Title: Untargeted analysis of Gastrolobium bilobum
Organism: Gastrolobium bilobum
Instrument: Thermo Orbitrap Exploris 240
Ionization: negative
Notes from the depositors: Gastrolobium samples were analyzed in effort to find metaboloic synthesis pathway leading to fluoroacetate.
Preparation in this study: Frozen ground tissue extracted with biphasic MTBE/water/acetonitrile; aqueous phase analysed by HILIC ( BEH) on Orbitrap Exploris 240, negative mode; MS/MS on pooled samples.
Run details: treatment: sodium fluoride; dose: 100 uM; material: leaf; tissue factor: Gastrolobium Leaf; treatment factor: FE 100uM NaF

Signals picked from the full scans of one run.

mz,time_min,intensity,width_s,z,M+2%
196.9508,2.28,1.3e5,1,-,-
283.9030,2.28,1.3e5,2,-,-
387.0099,2.28,1.0e5,1,-,-
78.9592,2.28,9.7e4,2,-,-
542.7962,2.28,7.8e4,1,-,-
608.8357,2.28,7.4e4,1,-,-
224.8034,2.28,7.2e4,3,-,-
146.0346,2.28,7.2e4,7,-,-
243.8636,2.28,7.1e4,2,-,-
444.8196,2.29,1.6e5,2,-,-
294.9276,2.29,1.0e5,1,-,-
460.9466,2.29,7.8e4,2,-,-
234.7614,2.29,7.2e4,2,-,-
235.9032,2.29,6.9e4,1,-,-
630.8177,2.29,6.8e4,2,-,-
532.8410,2.29,1.1e5,2,-,-
434.8641,2.29,1.0e5,3,-,-
267.9529,2.29,1.0e5,3,-,-
619.8258,2.29,6.4e4,1,-,-
254.9133,2.29,5.2e4,1,-,-
210.9625,2.29,5.4e5,2,-,-
263.0174,2.29,2.9e5,2,-,-
200.9863,2.29,9.0e4,3,-,-
564.7785,2.29,8.1e4,2,-,-
194.0297,2.29,6.1e4,3,-,-
317.0102,2.29,5.8e4,3,-,-
346.8425,2.29,8.8e4,3,-,-
234.8323,2.29,7.2e4,7,-,-
155.8742,2.29,7.1e4,4,-,-
247.0224,2.29,6.7e4,2,-,-
198.9178,2.29,6.2e4,3,-,-
331.9842,2.30,3.4e5,3,-,-
216.9284,2.30,3.1e5,3,-,-
159.9653,2.30,2.3e5,2,-,-
249.9423,2.30,1.6e5,3,-,-
203.9367,2.30,9.7e4,4,-,-
466.8011,2.30,6.5e4,3,-,-
188.9415,2.30,2.3e5,4,1,-
218.9653,2.30,1.6e5,4,-,-
143.9520,2.30,1.0e5,3,-,-
